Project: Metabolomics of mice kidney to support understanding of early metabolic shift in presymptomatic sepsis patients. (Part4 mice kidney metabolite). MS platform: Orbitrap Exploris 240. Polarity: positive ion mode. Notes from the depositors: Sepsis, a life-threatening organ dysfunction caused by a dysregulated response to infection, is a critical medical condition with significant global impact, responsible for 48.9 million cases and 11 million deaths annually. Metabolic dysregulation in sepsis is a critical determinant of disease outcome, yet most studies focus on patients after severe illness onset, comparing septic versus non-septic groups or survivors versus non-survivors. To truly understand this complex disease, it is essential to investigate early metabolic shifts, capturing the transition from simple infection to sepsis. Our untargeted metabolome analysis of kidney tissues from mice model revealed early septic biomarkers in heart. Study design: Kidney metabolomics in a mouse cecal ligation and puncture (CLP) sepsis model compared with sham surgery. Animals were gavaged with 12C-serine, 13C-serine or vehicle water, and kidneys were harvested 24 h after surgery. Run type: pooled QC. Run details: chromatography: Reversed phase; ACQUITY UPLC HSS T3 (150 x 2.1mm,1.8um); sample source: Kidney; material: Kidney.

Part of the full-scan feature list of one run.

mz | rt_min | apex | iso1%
969.078 | 7.44 | 5.5e5 | -
780.630 | 7.44 | 3.9e5 | -
90.977 | 7.44 | 2.8e5 | -
910.255 | 7.45 | 2.0e6 | 77
607.340 | 7.45 | 1.9e6 | -
729.008 | 7.45 | 1.9e6 | -
607.173 | 7.45 | 1.8e6 | -
875.331 | 7.45 | 1.8e6 | -
728.205 | 7.45 | 1.7e6 | -
910.506 | 7.45 | 1.7e6 | -
543.463 | 7.45 | 1.4e6 | 90
543.295 | 7.45 | 1.1e6 | -
820.436 | 7.45 | 1.1e6 | -
820.186 | 7.45 | 9.7e5 | 81
700.667 | 7.45 | 7.3e5 | -
372.286 | 7.45 | 7.2e5 | -
543.963 | 7.45 | 4.5e5 | -
807.780 | 7.46 | 1.6e6 | -
808.115 | 7.46 | 7.9e5 | -
664.538 | 7.46 | 7.1e5 | -
748.621 | 7.47 | 1.7e6 | -
748.421 | 7.47 | 1.7e6 | -
309.227 | 7.47 | 1.6e6 | -
457.339 | 7.47 | 1.2e6 | -
887.967 | 7.47 | 6.8e5 | -
767.827 | 7.48 | 7.4e5 | -
646.027 | 7.50 | 2.1e6 | 190
775.031 | 7.50 | 2.0e6 | 74
85.716 | 7.50 | 1.8e6 | -
550.741 | 7.50 | 1.7e6 | -
85.627 | 7.50 | 1.7e6 | -
782.221 | 7.50 | 1.6e6 | -
651.350 | 7.50 | 1.6e6 | 169
781.419 | 7.50 | 1.6e6 | -
551.315 | 7.50 | 1.5e6 | -
779.831 | 7.50 | 1.4e6 | -
782.421 | 7.50 | 1.3e6 | -
71.449 | 7.50 | 1.2e6 | -
768.031 | 7.50 | 1.1e6 | -
761.403 | 7.50 | 6.5e5 | -
968.789 | 7.50 | 5.8e5 | -
563.510 | 7.51 | 1.0e6 | -
78.182 | 7.51 | 1.0e6 | -
203.086 | 7.51 | 6.0e5 | -
906.298 | 7.52 | 9.8e5 | -
930.978 | 7.52 | 8.9e5 | -
856.798 | 7.52 | 7.2e5 | 113
797.242 | 7.54 | 6.6e5 | -
783.840 | 7.54 | 5.9e5 | -
212.164 | 7.55 | 1.2e6 | -
784.041 | 7.55 | 7.4e5 | -
236.072 | 7.56 | 1.5e6 | -
158.027 | 7.57 | 1.5e6 | -
109.065 | 7.57 | 6.3e5 | -
83.085 | 7.57 | 4.4e5 | -
214.180 | 7.58 | 1.9e6 | -
268.188 | 7.58 | 9.2e5 | -
197.152 | 7.58 | 6.1e5 | -
151.112 | 7.58 | 4.2e5 | -
347.170 | 7.59 | 1.2e6 | -
743.626 | 7.59 | 9.4e5 | -
743.425 | 7.59 | 8.7e5 | -
619.688 | 7.59 | 7.5e5 | 93
732.295 | 7.59 | 7.1e5 | -
732.461 | 7.59 | 6.6e5 | -
686.212 | 7.59 | 5.9e5 | -
789.821 | 7.59 | 4.4e5 | -
799.049 | 7.61 | 1.9e6 | -
878.653 | 7.61 | 1.8e6 | -
878.753 | 7.61 | 1.6e6 | -
878.853 | 7.61 | 1.6e6 | -
799.140 | 7.61 | 1.4e6 | -
878.554 | 7.61 | 1.3e6 | 90
878.952 | 7.61 | 1.2e6 | -
732.378 | 7.61 | 8.7e5 | -
207.138 | 7.61 | 8.4e5 | -
732.545 | 7.61 | 8.0e5 | -
314.850 | 7.61 | 2.8e5 | -
203.128 | 7.62 | 1.4e6 | -
216.196 | 7.62 | 9.0e5 | -
238.179 | 7.62 | 5.4e5 | -
879.152 | 7.62 | 4.5e5 | -
185.117 | 7.62 | 3.8e5 | -
181.122 | 7.63 | 1.0e6 | -
461.291 | 7.63 | 7.0e5 | -
804.213 | 7.63 | 6.3e5 | -
213.149 | 7.63 | 2.9e5 | -
505.317 | 7.64 | 1.0e6 | -
483.304 | 7.64 | 8.9e5 | -
167.107 | 7.64 | 2.7e5 | -
381.254 | 7.65 | 1.2e6 | -
824.651 | 7.65 | 1.2e6 | -
586.326 | 7.65 | 8.9e5 | -
549.344 | 7.65 | 8.0e5 | -
824.852 | 7.65 | 7.9e5 | -
75.969 | 7.65 | 6.6e5 | -
825.049 | 7.65 | 5.2e5 | -
830.835 | 7.65 | 5.1e5 | -
831.039 | 7.65 | 4.6e5 | -
169.122 | 7.65 | 3.1e5 | -
586.040 | 7.66 | 1.4e6 | -
687.209 | 7.66 | 1.3e6 | -
687.042 | 7.66 | 1.3e6 | 106
205.143 | 7.66 | 1.3e6 | -
824.450 | 7.66 | 1.2e6 | -
824.250 | 7.66 | 9.0e5 | -
223.133 | 7.66 | 7.6e5 | -
75.950 | 7.66 | 7.5e5 | -
241.141 | 7.66 | 7.1e5 | -
186.149 | 7.66 | 6.9e5 | -
830.641 | 7.66 | 5.3e5 | -
585.754 | 7.66 | 5.3e5 | -
187.133 | 7.66 | 3.9e5 | -
137.096 | 7.66 | 2.7e5 | -
271.191 | 7.66 | 2.5e5 | -
257.222 | 7.67 | 1.3e6 | -
337.116 | 7.67 | 7.9e5 | -
144.138 | 7.67 | 6.6e5 | -
315.134 | 7.67 | 5.9e5 | -
201.149 | 7.67 | 3.7e5 | -
381.298 | 7.67 | 2.6e5 | -
163.075 | 7.68 | 1.1e6 | -
384.296 | 7.68 | 8.2e5 | -
708.088 | 7.68 | 7.3e5 | 125
821.974 | 7.68 | 6.8e5 | -
367.269 | 7.68 | 6.2e5 | -
90.977 | 7.68 | 4.1e5 | -
239.128 | 7.68 | 2.9e5 | -
353.266 | 7.68 | 2.4e5 | -
259.238 | 7.71 | 1.6e6 | -
217.122 | 7.72 | 1.7e6 | -
257.115 | 7.72 | 9.1e5 | -
267.195 | 7.72 | 4.9e5 | -
281.173 | 7.72 | 3.5e5 | -
235.169 | 7.72 | 3.0e5 | -
161.096 | 7.72 | 2.7e5 | -
339.054 | 7.73 | 1.4e6 | -
233.117 | 7.73 | 4.0e5 | -
249.185 | 7.73 | 2.7e5 | -
378.212 | 7.74 | 1.3e6 | -
495.224 | 7.74 | 1.3e6 | -
304.176 | 7.74 | 8.1e5 | -
192.138 | 7.74 | 5.2e5 | -
297.046 | 7.74 | 4.3e5 | -
810.508 | 7.75 | 2.0e6 | -
891.656 | 7.75 | 1.9e6 | -
810.780 | 7.75 | 1.2e6 | -
891.356 | 7.75 | 1.1e6 | 57
113.060 | 7.75 | 1.0e6 | -
891.258 | 7.75 | 9.1e5 | 153
812.596 | 7.75 | 5.9e5 | -
199.180 | 7.75 | 4.2e5 | -
246.222 | 7.75 | 3.8e5 | -
133.101 | 7.75 | 3.5e5 | -
97.101 | 7.75 | 3.5e5 | -
810.598 | 7.76 | 2.0e6 | -
298.178 | 7.76 | 1.8e6 | -
891.555 | 7.76 | 1.7e6 | -
810.418 | 7.76 | 1.7e6 | -
149.023 | 7.76 | 1.4e6 | -
810.689 | 7.76 | 1.4e6 | -
177.055 | 7.76 | 1.3e6 | -
243.195 | 7.76 | 1.3e6 | -
810.872 | 7.76 | 9.8e5 | -
242.211 | 7.76 | 8.4e5 | -
249.148 | 7.76 | 8.1e5 | -
227.212 | 7.76 | 7.8e5 | -
95.085 | 7.76 | 6.9e5 | -
743.051 | 7.76 | 4.1e5 | -
210.185 | 7.76 | 3.4e5 | -
123.117 | 7.76 | 2.3e5 | -
235.133 | 7.77 | 6.0e5 | -
127.112 | 7.77 | 4.1e5 | -
241.178 | 7.78 | 9.1e5 | -
255.158 | 7.78 | 5.3e5 | -
264.873 | 7.78 | 2.6e5 | -
195.138 | 7.79 | 4.1e5 | -
617.357 | 7.79 | 4.0e5 | -
219.138 | 7.80 | 3.8e5 | -
217.143 | 7.80 | 3.4e5 | -
175.112 | 7.81 | 7.6e5 | -
346.223 | 7.81 | 7.5e5 | -
191.164 | 7.81 | 4.5e5 | -
227.164 | 7.81 | 4.3e5 | -
269.175 | 7.81 | 2.4e5 | -
382.837 | 7.81 | 2.3e5 | -
264.055 | 7.82 | 1.7e6 | -
237.079 | 7.82 | 1.5e6 | -
265.053 | 7.82 | 1.2e6 | -
207.032 | 7.82 | 9.9e5 | -
279.030 | 7.82 | 7.2e5 | -
239.059 | 7.82 | 5.5e5 | -
304.894 | 7.82 | 5.1e5 | -
215.164 | 7.82 | 3.9e5 | -
183.138 | 7.82 | 3.5e5 | -
240.196 | 7.84 | 5.2e5 | -
241.141 | 7.84 | 3.8e5 | -
201.149 | 7.84 | 3.1e5 | -
265.104 | 7.85 | 1.1e6 | -
237.157 | 7.85 | 7.8e5 | -
170.154 | 7.85 | 7.2e5 | -
308.170 | 7.85 | 6.1e5 | -
237.147 | 7.85 | 4.5e5 | -
226.951 | 7.85 | 2.8e5 | -
102.091 | 7.86 | 3.6e5 | -
137.132 | 7.86 | 3.3e5 | -
185.154 | 7.86 | 2.9e5 | -
174.992 | 7.88 | 1.6e6 | -
534.255 | 7.88 | 1.2e6 | -
348.990 | 7.88 | 7.9e5 | -
350.987 | 7.88 | 7.6e5 | -
176.989 | 7.88 | 5.4e5 | -
254.994 | 7.88 | 5.2e5 | -
98.984 | 7.88 | 5.1e5 | -
268.238 | 7.88 | 2.3e5 | -
392.228 | 7.89 | 5.7e5 | -
244.206 | 7.89 | 3.9e5 | -
308.186 | 7.91 | 3.3e5 | -
197.154 | 7.92 | 3.0e5 | -
210.185 | 7.92 | 2.5e5 | -
266.139 | 7.93 | 9.6e5 | -
202.180 | 7.93 | 7.0e5 | -
242.211 | 7.93 | 4.2e5 | -
620.292 | 7.95 | 8.4e5 | -
225.149 | 7.97 | 1.5e6 | -
396.274 | 7.97 | 3.2e5 | -
203.128 | 7.97 | 2.8e5 | -
163.075 | 7.97 | 2.3e5 | -
81.070 | 7.98 | 1.2e6 | -
139.148 | 7.98 | 1.2e6 | -
177.127 | 7.98 | 8.7e5 | -
179.107 | 7.98 | 8.3e5 | -
135.080 | 7.98 | 6.6e5 | -
309.204 | 7.98 | 6.2e5 | -
97.101 | 7.98 | 5.4e5 | -
277.178 | 7.98 | 4.0e5 | -
427.317 | 7.98 | 3.8e5 | -
255.136 | 7.98 | 3.1e5 | -
205.159 | 7.98 | 2.7e5 | -
187.148 | 7.99 | 3.1e5 | -
213.185 | 8.00 | 2.6e5 | -
213.148 | 8.00 | 2.5e5 | -
225.196 | 8.01 | 1.2e6 | -
209.154 | 8.01 | 1.1e6 | -
228.269 | 8.01 | 7.2e5 | -
267.195 | 8.01 | 2.7e5 | -
285.206 | 8.01 | 2.6e5 | -
372.244 | 8.01 | 2.6e5 | -
369.384 | 8.01 | 2.6e5 | -
318.281 | 8.02 | 4.8e5 | -
295.190 | 8.02 | 4.6e5 | -
490.265 | 8.02 | 3.4e5 | -
297.242 | 8.02 | 2.7e5 | -
361.327 | 8.03 | 7.8e5 | -
198.185 | 8.03 | 7.2e5 | -
299.062 | 8.03 | 7.0e5 | 17
376.298 | 8.03 | 6.7e5 | -
446.239 | 8.03 | 3.7e5 | -
236.907 | 8.03 | 3.2e5 | -
340.348 | 8.03 | 3.1e5 | -
313.077 | 8.03 | 3.0e5 | -
238.142 | 8.03 | 2.6e5 | -
288.290 | 8.05 | 1.0e6 | 15
384.275 | 8.05 | 3.4e5 | -
227.201 | 8.07 | 7.5e5 | -
319.175 | 8.07 | 4.2e5 | -
302.269 | 8.08 | 1.6e6 | 18
249.206 | 8.08 | 1.5e6 | 15
437.194 | 8.08 | 7.0e5 | -
446.254 | 8.08 | 5.9e5 | -
119.086 | 8.08 | 5.8e5 | -
184.170 | 8.08 | 4.1e5 | -
173.154 | 8.08 | 3.5e5 | -
271.188 | 8.08 | 3.0e5 | -
460.270 | 8.08 | 2.9e5 | -
223.169 | 8.08 | 2.9e5 | -
219.138 | 8.09 | 8.5e5 | -
254.211 | 8.09 | 4.2e5 | -
620.363 | 8.09 | 4.0e5 | -
272.222 | 8.09 | 3.1e5 | -
115.112 | 8.09 | 2.5e5 | -
230.248 | 8.11 | 7.7e5 | -
214.253 | 8.11 | 5.3e5 | -
217.122 | 8.11 | 5.2e5 | -
381.298 | 8.11 | 4.6e5 | 29
225.128 | 8.11 | 4.3e5 | -
331.217 | 8.12 | 3.3e5 | -
283.188 | 8.12 | 3.2e5 | -
87.077 | 8.12 | 2.4e5 | -
171.102 | 8.13 | 2.1e6 | -
129.055 | 8.13 | 8.5e5 | -
189.112 | 8.13 | 8.1e5 | -
430.347 | 8.13 | 7.1e5 | -
706.329 | 8.13 | 6.1e5 | -
143.070 | 8.13 | 4.6e5 | -
253.180 | 8.13 | 4.0e5 | -
111.044 | 8.13 | 3.5e5 | -
377.300 | 8.13 | 3.2e5 | -
209.154 | 8.14 | 1.7e6 | 13
249.146 | 8.14 | 9.4e5 | -
135.117 | 8.14 | 3.9e5 | -
177.127 | 8.14 | 3.7e5 | -
200.237 | 8.14 | 3.5e5 | -
153.127 | 8.14 | 3.4e5 | -
149.132 | 8.14 | 2.9e5 | -
253.141 | 8.14 | 2.7e5 | -
278.209 | 8.15 | 1.2e6 | 16
221.117 | 8.15 | 1.2e6 | -
135.080 | 8.15 | 1.1e6 | -
290.269 | 8.15 | 1.1e6 | -
277.180 | 8.15 | 1.0e6 | -
310.235 | 8.15 | 9.4e5 | -
149.096 | 8.15 | 5.8e5 | -
201.128 | 8.15 | 4.7e5 | -
294.206 | 8.15 | 3.2e5 | -
149.060 | 8.15 | 3.0e5 | -
219.174 | 8.15 | 2.5e5 | -
237.185 | 8.16 | 2.5e5 | -
387.193 | 8.17 | 4.1e5 | -
347.125 | 8.21 | 1.6e6 | 21
311.128 | 8.21 | 6.5e5 | -
223.075 | 8.21 | 3.3e5 | -
356.186 | 8.21 | 2.3e5 | -
363.099 | 8.22 | 2.5e5 | -
230.248 | 8.23 | 4.9e5 | -
149.023 | 8.24 | 1.4e6 | -
177.055 | 8.24 | 7.5e5 | -
667.916 | 8.24 | 5.1e5 | -
163.039 | 8.24 | 5.0e5 | -
251.127 | 8.24 | 4.6e5 | -
237.079 | 8.24 | 4.5e5 | -
129.127 | 8.24 | 3.5e5 | -
239.162 | 8.25 | 1.1e6 | 15
263.082 | 8.25 | 5.2e5 | -
602.378 | 8.25 | 4.9e5 | -
203.143 | 8.25 | 3.8e5 | -
646.404 | 8.25 | 3.2e5 | -
535.335 | 8.26 | 2.1e6 | 70
579.863 | 8.26 | 1.6e6 | -
229.143 | 8.26 | 1.1e6 | -
111.117 | 8.26 | 9.2e5 | -
304.300 | 8.26 | 8.2e5 | -
99.008 | 8.26 | 5.0e5 | -
343.209 | 8.26 | 3.1e5 | -
173.079 | 8.26 | 2.6e5 | -
130.159 | 8.26 | 2.6e5 | -
337.075 | 8.27 | 2.0e6 | 23
513.322 | 8.27 | 1.8e6 | 58
315.093 | 8.27 | 1.7e6 | 21
491.309 | 8.27 | 1.5e6 | 51
299.062 | 8.27 | 1.4e6 | -
224.062 | 8.27 | 1.2e6 | -
469.296 | 8.27 | 1.1e6 | 63
332.120 | 8.27 | 9.3e5 | -
225.061 | 8.27 | 8.8e5 | -
298.082 | 8.27 | 8.1e5 | -
299.078 | 8.27 | 5.3e5 | -
430.888 | 8.27 | 4.5e5 | -
432.885 | 8.27 | 4.3e5 | -
353.049 | 8.27 | 3.7e5 | -
452.870 | 8.27 | 2.8e5 | -
225.043 | 8.27 | 2.6e5 | -
288.290 | 8.28 | 1.6e6 | 16
288.253 | 8.28 | 1.6e6 | -
447.283 | 8.28 | 8.2e5 | -
268.227 | 8.28 | 7.7e5 | -
744.454 | 8.28 | 5.8e5 | -
700.427 | 8.28 | 5.5e5 | -
425.270 | 8.28 | 5.4e5 | -
832.506 | 8.28 | 3.9e5 | -
251.200 | 8.28 | 3.0e5 | -
290.209 | 8.28 | 3.0e5 | -
667.414 | 8.32 | 8.4e5 | 71
325.201 | 8.32 | 5.6e5 | -
689.428 | 8.32 | 4.9e5 | 93
185.154 | 8.32 | 4.5e5 | -
711.441 | 8.32 | 3.4e5 | 83
167.143 | 8.32 | 3.3e5 | -
567.364 | 8.32 | 3.1e5 | -
645.401 | 8.33 | 1.5e6 | 62
279.196 | 8.33 | 2.5e5 | -
249.183 | 8.34 | 1.3e6 | 14
209.190 | 8.34 | 1.0e6 | 15
191.179 | 8.34 | 9.8e5 | -
135.117 | 8.34 | 4.6e5 | -
337.271 | 8.34 | 4.0e5 | -
153.127 | 8.34 | 3.2e5 | -
265.157 | 8.34 | 2.4e5 | -
310.201 | 8.35 | 6.4e5 | -
315.157 | 8.35 | 3.0e5 | -
425.270 | 8.36 | 1.5e6 | 51
832.506 | 8.36 | 1.4e6 | 48
294.206 | 8.36 | 1.0e6 | 19
876.532 | 8.36 | 9.0e5 | 49
920.558 | 8.36 | 7.3e5 | 47
221.117 | 8.36 | 5.7e5 | -
272.258 | 8.36 | 3.7e5 | -
964.585 | 8.36 | 3.0e5 | 55
460.781 | 8.36 | 2.7e5 | -
416.756 | 8.36 | 2.4e5 | -
